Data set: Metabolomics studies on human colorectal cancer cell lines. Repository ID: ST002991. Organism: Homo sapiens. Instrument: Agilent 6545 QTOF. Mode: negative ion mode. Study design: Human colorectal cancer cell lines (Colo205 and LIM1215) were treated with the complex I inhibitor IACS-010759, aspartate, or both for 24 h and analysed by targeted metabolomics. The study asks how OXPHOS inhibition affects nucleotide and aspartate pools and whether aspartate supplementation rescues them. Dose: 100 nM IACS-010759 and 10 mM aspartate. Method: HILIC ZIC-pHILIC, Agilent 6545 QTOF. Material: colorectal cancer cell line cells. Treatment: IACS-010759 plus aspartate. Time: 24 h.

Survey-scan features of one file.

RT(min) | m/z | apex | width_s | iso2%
17.01 | 128.049 | 4.6e4 | 23 | -
17.01 | 148.050 | 1.2e4 | 21 | -
17.05 | 174.057 | 2.7e4 | 17 | -
17.05 | 168.028 | 9.4e3 | 21 | -
17.06 | 96.975 | 1.6e4 | 6 | -
17.07 | 314.095 | 1.2e4 | 15 | -
17.10 | 174.040 | 5.2e4 | 18 | -
17.10 | 325.144 | 2.9e4 | 25 | -
17.11 | 167.044 | 1.3e4 | 23 | -
17.12 | 313.112 | 1.2e4 | 18 | -
17.14 | 325.124 | 5.9e4 | 26 | -
17.17 | 127.051 | 4.6e4 | 20 | -
17.17 | 127.065 | 2.2e4 | 21 | -
17.17 | 326.127 | 1.1e4 | 7 | -
17.17 | 108.013 | 1.1e4 | 26 | -
17.19 | 145.062 | 8.3e5 | 16 | -
17.19 | 145.076 | 3.2e5 | 22 | -
17.20 | 426.021 | 2.2e4 | 20 | -
17.20 | 319.026 | 1.1e4 | 29 | -
17.22 | 292.058 | 1.2e4 | 16 | -
17.28 | 304.069 | 1.6e4 | 19 | -
17.34 | 124.007 | 8.9e5 | 22 | -
17.35 | 124.021 | 3.4e5 | 28 | -
17.38 | 126.004 | 3.2e4 | 27 | -
17.39 | 125.010 | 2.1e4 | 28 | -
17.39 | 126.017 | 1.6e4 | 20 | -
17.39 | 1045.005 | 1.1e4 | 29 | 14
17.40 | 132.030 | 6.6e5 | 16 | 1
17.40 | 132.045 | 2.5e5 | 21 | 1
17.40 | 79.969 | 3.1e4 | 26 | -
17.41 | 88.041 | 9.1e4 | 20 | -
17.41 | 88.052 | 5.0e4 | 20 | -
17.41 | 115.004 | 1.9e4 | 21 | -
17.41 | 115.017 | 9.6e3 | 20 | -
17.42 | 79.958 | 6.2e4 | 28 | -
17.42 | 279.026 | 1.2e4 | 18 | -
17.43 | 271.003 | 1.2e4 | 24 | -
17.52 | 606.073 | 2.6e4 | 21 | -
17.52 | 297.971 | 1.1e4 | 20 | -
17.53 | 375.949 | 9.7e3 | 16 | -
17.72 | 147.044 | 1.3e4 | 21 | -
17.77 | 117.033 | 9.3e3 | 18 | -
17.79 | 147.030 | 2.6e4 | 22 | -
17.79 | 117.019 | 1.8e4 | 18 | -
17.81 | 214.048 | 1.3e4 | 20 | -
17.94 | 122.982 | 9.3e3 | 86 | -
18.00 | 122.968 | 1.9e4 | 94 | -
18.03 | 104.035 | 8.6e4 | 22 | -
18.03 | 104.048 | 4.2e4 | 21 | -
18.05 | 188.939 | 1.3e4 | 96 | -
18.15 | 294.903 | 1.2e4 | 96 | -
18.43 | 78.960 | 9.6e3 | 24 | -
18.46 | 505.987 | 3.8e4 | 20 | -
18.52 | 527.969 | 1.1e4 | 20 | -
18.72 | 133.034 | 4.3e5 | 16 | -
18.73 | 115.004 | 2.9e5 | 22 | -
18.73 | 115.016 | 1.5e5 | 22 | -
18.73 | 89.037 | 3.5e4 | 22 | -
18.73 | 71.024 | 3.0e4 | 21 | -
18.73 | 236.987 | 1.1e4 | 23 | -
18.74 | 133.014 | 2.0e6 | 21 | 1
18.74 | 89.025 | 6.9e4 | 22 | -
18.74 | 71.014 | 6.2e4 | 22 | -
18.74 | 134.031 | 3.3e4 | 21 | -
18.77 | 116.007 | 1.5e4 | 22 | -
18.86 | 565.046 | 1.0e4 | 20 | -
19.33 | 155.947 | 1.0e4 | 78 | -
19.34 | 292.890 | 1.0e4 | 65 | -
19.36 | 136.951 | 1.0e4 | 80 | -
19.39 | 136.937 | 2.1e4 | 78 | -
19.48 | 232.924 | 4.6e4 | 73 | -
19.50 | 232.943 | 2.3e4 | 75 | -
19.51 | 172.958 | 1.5e5 | 80 | -
19.52 | 173.957 | 1.7e4 | 78 | -
19.60 | 154.962 | 4.2e4 | 82 | -
19.60 | 180.075 | 1.3e4 | 22 | -
19.60 | 174.957 | 1.1e4 | 81 | -
19.61 | 172.973 | 7.3e4 | 80 | -
19.62 | 61.989 | 1.2e4 | 34 | -
19.65 | 154.947 | 8.3e4 | 82 | -
19.70 | 179.056 | 3.5e5 | 24 | 2
19.70 | 179.073 | 1.8e5 | 24 | -
19.70 | 87.009 | 1.1e4 | 22 | -
19.72 | 161.045 | 1.8e4 | 23 | -
20.77 | 60.994 | 2.3e4 | 87 | -
20.77 | 160.949 | 1.3e4 | 68 | -
20.78 | 191.019 | 1.5e4 | 24 | -
20.88 | 61.003 | 1.2e4 | 91 | -
21.13 | 154.062 | 1.1e4 | 166 | -
22.07 | 249.021 | 4.4e5 | 44 | -
22.45 | 198.954 | 1.3e4 | 584 | -
22.48 | 352.076 | 1.2e4 | 120 | -
22.67 | 288.949 | 1.1e4 | 143 | -
22.82 | 249.014 | 4.4e5 | 40 | -
22.95 | 174.957 | 1.4e4 | 170 | -
23.06 | 136.937 | 2.5e4 | 174 | -
23.18 | 173.957 | 2.1e4 | 163 | -
23.23 | 292.891 | 1.5e4 | 141 | -
23.27 | 154.962 | 5.2e4 | 177 | -
23.27 | 173.974 | 1.1e4 | 160 | -
23.28 | 232.924 | 5.1e4 | 161 | -
23.34 | 172.973 | 9.1e4 | 174 | -
23.37 | 136.951 | 1.4e4 | 162 | -
23.41 | 154.947 | 9.8e4 | 178 | -
23.43 | 232.943 | 2.7e4 | 158 | -
23.46 | 172.958 | 1.8e5 | 177 | -
23.48 | 155.947 | 1.2e4 | 177 | -
23.72 | 249.994 | 2.1e4 | 49 | -
24.11 | 350.860 | 1.2e4 | 62 | -
24.14 | 196.906 | 2.5e4 | 64 | -
24.16 | 195.905 | 5.4e4 | 62 | -
24.20 | 117.929 | 1.4e4 | 55 | -
24.20 | 196.921 | 1.4e4 | 17 | -
24.21 | 273.883 | 1.7e4 | 64 | -
24.22 | 195.922 | 2.6e4 | 63 | -
24.23 | 274.883 | 9.1e3 | 39 | -
24.24 | 116.941 | 6.0e4 | 54 | -
24.25 | 194.906 | 3.3e5 | 65 | -
24.25 | 176.895 | 4.1e4 | 62 | -
24.25 | 176.912 | 2.1e4 | 61 | -
24.25 | 192.911 | 1.8e4 | 61 | -
24.26 | 272.882 | 6.9e4 | 62 | -
24.26 | 272.902 | 3.3e4 | 66 | -
24.26 | 99.938 | 1.0e4 | 57 | -
24.29 | 194.922 | 1.7e5 | 65 | -
24.29 | 116.929 | 1.2e5 | 56 | -
24.34 | 99.926 | 2.1e4 | 55 | -
24.39 | 198.957 | 1.1e4 | 6 | -
24.49 | 196.921 | 1.1e4 | 8 | -
24.69 | 249.994 | 1.1e4 | 9 | -
24.75 | 435.106 | 9.8e3 | 9 | -
24.84 | 417.095 | 9.7e3 | 11 | -
25.03 | 198.960 | 1.2e4 | 30 | -
25.08 | 198.954 | 1.1e4 | 10 | -
25.15 | 484.904 | 2.3e4 | 5 | -
25.54 | 435.106 | 1.3e4 | 9 | -
25.67 | 198.954 | 1.1e4 | 28 | -
25.80 | 435.106 | 1.4e4 | 7 | -
25.86 | 484.904 | 3.6e4 | 3 | 23
25.86 | 328.945 | 1.1e4 | 137 | -
25.99 | 328.924 | 2.3e4 | 147 | -
25.99 | 191.019 | 9.4e3 | 148 | -
26.03 | 198.954 | 1.1e4 | 14 | -
26.11 | 198.959 | 1.1e4 | 11 | -
26.15 | 407.924 | 2.4e4 | 11 | -
26.20 | 435.106 | 1.6e4 | 12 | -
26.33 | 588.853 | 1.2e4 | 122 | -
26.41 | 486.901 | 1.0e4 | 5 | -
26.59 | 407.924 | 2.6e4 | 7 | -
26.65 | 484.904 | 5.2e4 | 33 | -
26.65 | 466.868 | 1.5e4 | 146 | -
26.72 | 252.014 | 2.9e4 | 192 | -
27.05 | 198.954 | 9.8e3 | 12 | -
27.07 | 408.901 | 4.3e4 | 176 | -
27.09 | 563.856 | 9.7e3 | 125 | -
27.22 | 486.878 | 2.4e4 | 148 | -
27.23 | 486.901 | 1.2e4 | 10 | -
27.23 | 198.958 | 1.1e4 | 22 | -
27.25 | 484.879 | 1.1e5 | 154 | -
27.25 | 388.890 | 2.7e4 | 156 | -
27.25 | 407.924 | 2.5e4 | 10 | -
27.30 | 406.925 | 1.4e5 | 177 | -
27.30 | 485.879 | 2.8e4 | 141 | -
27.31 | 388.912 | 1.3e4 | 164 | 22
27.32 | 198.958 | 1.1e4 | 9 | -
27.33 | 407.902 | 5.2e4 | 177 | -
27.35 | 562.857 | 3.0e4 | 131 | -
27.39 | 406.901 | 2.6e5 | 178 | -
27.39 | 435.084 | 3.8e4 | 197 | -
27.45 | 252.034 | 1.5e4 | 183 | -
27.53 | 484.904 | 5.3e4 | 8 | -
27.56 | 486.900 | 1.1e4 | 10 | -
27.66 | 435.106 | 1.8e4 | 11 | -
27.70 | 436.087 | 1.1e4 | 158 | -
27.70 | 417.095 | 1.0e4 | 8 | -
27.84 | 411.089 | 2.5e4 | 75 | -
27.84 | 239.139 | 1.8e4 | 140 | -
27.88 | 237.143 | 2.6e4 | 88 | -
27.95 | 407.924 | 1.2e4 | 8 | -
27.98 | 237.124 | 5.0e4 | 106 | -
28.15 | 292.911 | 1.1e4 | 5 | -
28.27 | 173.974 | 1.3e4 | 49 | -
28.40 | 292.911 | 1.3e4 | 15 | -
28.52 | 172.973 | 1.2e5 | 48 | -
28.54 | 155.947 | 1.5e4 | 47 | -
28.58 | 174.957 | 1.8e4 | 51 | -
28.59 | 156.946 | 9.8e3 | 48 | -
28.71 | 116.929 | 1.8e4 | 4 | -
28.71 | 293.175 | 1.2e4 | 9 | -
28.72 | 194.905 | 1.3e5 | 3 | -
28.72 | 406.901 | 7.5e4 | 3 | 14
28.72 | 144.045 | 6.8e4 | 4 | -
28.72 | 188.035 | 6.6e4 | 3 | -
28.72 | 194.921 | 6.2e4 | 3 | 9
28.72 | 272.882 | 4.3e4 | 3 | 48
28.72 | 406.925 | 3.7e4 | 3 | -
28.72 | 144.060 | 3.2e4 | 4 | -
28.72 | 188.051 | 3.2e4 | 3 | -
28.72 | 170.997 | 2.3e4 | 4 | -
28.72 | 230.986 | 2.1e4 | 4 | -
